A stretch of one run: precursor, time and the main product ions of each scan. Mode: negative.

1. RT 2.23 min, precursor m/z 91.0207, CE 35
```
(50.002; 52)
(59.966; 150)
(74.990; 1000)
(75.961; 135)
(91.021; 493)
```

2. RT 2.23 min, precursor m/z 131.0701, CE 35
```
(60.992; 38)
(65.013; 111)
(67.029; 42)
(75.007; 42)
(85.065; 659)
(85.971; 29)
(86.016; 35)
(89.013; 138)
(91.029; 79)
(101.059; 47)
(131.070; 1000)
```

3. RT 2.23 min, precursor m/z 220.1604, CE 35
```
(66.974; 364)
(78.918; 297)
(148.052; 299)
(160.083; 328)
(176.108; 317)
(176.116; 408)
(193.954; 301)
(205.123; 1000)
```

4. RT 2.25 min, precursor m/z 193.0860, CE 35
```
(59.013; 361)
(61.028; 60)
(80.026; 46)
(81.033; 62)
(105.054; 213)
(121.029; 53)
(121.065; 137)
(131.086; 46)
(147.081; 75)
(149.024; 56)
(149.060; 67)
(149.096; 1000)
(193.087; 154)
```

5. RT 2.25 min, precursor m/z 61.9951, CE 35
```
(60.992; 6)
(61.987; 1000)
(61.995; 339)
```

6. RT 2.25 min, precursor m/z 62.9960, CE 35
```
(60.992; 6)
(62.996; 1000)
```

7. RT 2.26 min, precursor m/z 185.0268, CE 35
```
(79.956; 97)
(97.065; 5)
(108.020; 7)
(121.028; 11)
(121.065; 71)
(123.080; 12)
(141.091; 11)
(170.003; 10)
(185.027; 1000)
```

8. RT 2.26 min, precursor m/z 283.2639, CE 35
```
(218.272; 8)
(283.264; 1000)
```

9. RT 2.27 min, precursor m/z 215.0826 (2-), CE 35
```
(59.013; 61)
(65.957; 118)
(66.965; 263)
(79.956; 1000)
(93.053; 52)
(95.951; 115)
(96.959; 788)
(125.096; 93)
(144.000; 53)
(147.100; 104)
(149.115; 185)
(171.102; 42)
(171.149; 48)
(215.083; 333)
```

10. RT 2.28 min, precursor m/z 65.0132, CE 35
```
(64.006; 31)
(64.969; 16)
(65.013; 1000)
```

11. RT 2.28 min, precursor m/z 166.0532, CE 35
```
(79.956; 478)
(80.964; 36)
(166.053; 1000)
```

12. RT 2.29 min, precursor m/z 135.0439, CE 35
```
(63.923; 55)
(91.054; 198)
(93.033; 72)
(107.049; 139)
(108.020; 66)
(118.156; 57)
(119.014; 54)
(135.044; 1000)
```

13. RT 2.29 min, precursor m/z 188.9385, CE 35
```
(56.995; 949)
(59.013; 70)
(59.984; 145)
(82.953; 202)
(188.939; 1000)
```

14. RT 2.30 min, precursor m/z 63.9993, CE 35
```
(60.992; 23)
(63.999; 1000)
```

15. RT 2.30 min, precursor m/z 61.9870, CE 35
```
(60.992; 7)
(61.987; 1000)
(61.995; 340)
```

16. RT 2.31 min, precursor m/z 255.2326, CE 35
```
(255.233; 1000)
```

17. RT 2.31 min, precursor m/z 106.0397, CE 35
```
(59.995; 36)
(64.018; 111)
(65.013; 139)
(106.040; 1000)
```

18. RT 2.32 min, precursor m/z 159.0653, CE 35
```
(65.013; 68)
(71.049; 40)
(78.918; 519)
(81.033; 208)
(83.049; 1000)
(93.053; 53)
(97.065; 53)
(106.040; 52)
(113.096; 121)
(115.075; 56)
(117.045; 94)
(118.941; 125)
(132.056; 66)
(159.066; 159)
```

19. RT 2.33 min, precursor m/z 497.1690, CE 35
```
(71.013; 44)
(78.985; 28)
(79.021; 15)
(79.956; 26)
(80.964; 256)
(94.980; 56)
(134.975; 18)
(148.990; 42)
(149.838; 18)
(150.057; 20)
(152.985; 51)
(164.985; 72)
(173.112; 17)
(187.985; 16)
(188.978; 15)
(201.256; 22)
(206.996; 23)
(207.062; 17)
(225.007; 114)
(247.828; 18)
(288.248; 20)
(497.170; 1000)
```

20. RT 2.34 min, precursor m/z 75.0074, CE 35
```
(59.966; 1000)
(75.008; 302)
```

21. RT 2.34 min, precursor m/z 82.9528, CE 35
```
(66.958; 53)
(82.953; 1000)
```

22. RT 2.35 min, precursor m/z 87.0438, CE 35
```
(52.008; 28)
(57.078; 33)
(72.885; 28)
(72.900; 26)
(87.044; 1000)
```

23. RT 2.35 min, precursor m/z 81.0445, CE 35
```
(64.018; 47)
(65.013; 198)
(81.045; 1000)
```

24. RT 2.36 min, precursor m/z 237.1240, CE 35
```
(79.956; 6)
(96.959; 7)
(150.128; 9)
(179.107; 5)
(193.134; 65)
(218.831; 15)
(237.124; 1000)
```

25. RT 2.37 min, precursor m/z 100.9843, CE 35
```
(56.995; 1000)
(57.033; 110)
(58.029; 167)
(60.992; 501)
(74.992; 149)
(84.950; 102)
```

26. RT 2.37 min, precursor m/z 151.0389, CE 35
```
(93.033; 95)
(107.049; 47)
(108.020; 43)
(136.015; 1000)
(151.039; 368)
```

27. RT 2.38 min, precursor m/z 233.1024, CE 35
```
(81.033; 160)
(83.049; 1000)
(127.039; 52)
(145.050; 43)
(233.103; 70)
```

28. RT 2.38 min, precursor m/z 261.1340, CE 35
```
(97.065; 64)
(125.096; 1000)
(187.097; 947)
(261.135; 402)
```

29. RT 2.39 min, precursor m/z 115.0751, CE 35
```
(59.013; 15)
(71.013; 27)
(71.049; 56)
(72.908; 12)
(73.037; 11)
(73.039; 18)
(92.901; 11)
(97.930; 26)
(115.075; 1000)
```

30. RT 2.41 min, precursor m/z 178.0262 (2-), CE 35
```
(66.010; 169)
(79.956; 226)
(80.964; 293)
(82.040; 292)
(90.984; 132)
(95.013; 172)
(106.040; 193)
(107.049; 183)
(109.040; 170)
(109.051; 156)
(120.021; 992)
(121.028; 277)
(133.028; 114)
(134.023; 123)
(134.032; 700)
(134.060; 321)
(135.044; 329)
(135.080; 179)
(136.015; 898)
(136.051; 167)
(137.023; 290)
(137.035; 127)
(150.067; 111)
(152.011; 1000)
(178.026; 139)
(187.039; 152)
(196.037; 254)
(220.735; 274)
```

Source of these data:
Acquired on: Q Exactive
Study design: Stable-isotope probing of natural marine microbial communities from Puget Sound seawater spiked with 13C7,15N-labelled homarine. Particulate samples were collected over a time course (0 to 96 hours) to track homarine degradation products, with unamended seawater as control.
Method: HILIC negative mode DDA
Run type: pooled QC
Sample: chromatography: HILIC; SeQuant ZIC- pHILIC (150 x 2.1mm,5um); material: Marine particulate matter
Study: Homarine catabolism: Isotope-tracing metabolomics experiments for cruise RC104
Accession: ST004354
